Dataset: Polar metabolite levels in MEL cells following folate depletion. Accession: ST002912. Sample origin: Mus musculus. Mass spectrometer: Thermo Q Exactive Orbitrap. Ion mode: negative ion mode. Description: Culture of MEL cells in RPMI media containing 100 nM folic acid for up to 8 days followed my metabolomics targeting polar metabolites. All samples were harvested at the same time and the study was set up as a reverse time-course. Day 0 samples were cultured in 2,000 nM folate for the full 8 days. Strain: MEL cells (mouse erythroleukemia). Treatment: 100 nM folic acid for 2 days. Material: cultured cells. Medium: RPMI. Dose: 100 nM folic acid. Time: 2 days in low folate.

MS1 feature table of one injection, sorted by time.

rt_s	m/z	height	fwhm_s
545	419.069	7.8e4	11
545	171.103	7.6e4	11
545	144.039	5.6e4	11
545	128.972	4.7e4	9
547	321.048	4.5e5	23
547	394.081	3.5e5	27
547	346.562	3.0e5	14
547	359.121	3.0e5	16
547	337.042	2.5e5	25
547	380.049	2.1e5	18
547	144.976	1.8e5	20
547	212.076	1.7e5	23
547	398.059	1.4e5	16
547	559.135	1.2e5	9
547	162.041	1.1e5	16
547	407.064	1.1e5	11
547	215.115	8.2e4	9
547	170.998	7.5e4	11
547	173.046	7.2e4	9
547	364.057	7.2e4	11
547	249.026	6.9e4	9
547	115.077	6.8e4	14
547	229.013	6.7e4	9
549	84.009	5.9e5	101
549	347.027	4.8e5	23
549	166.055	4.0e5	27
549	396.085	3.4e5	16
549	141.017	3.2e5	18
549	408.061	3.1e5	20
549	318.078	3.0e5	20
549	390.038	2.1e5	18
549	116.960	2.0e5	23
549	153.017	1.8e5	16
549	88.988	1.8e5	29
549	538.084	1.6e5	9
549	283.265	1.5e5	25
549	692.118	1.4e5	9
549	227.202	1.4e5	23
549	231.099	1.4e5	16
549	250.040	1.3e5	9
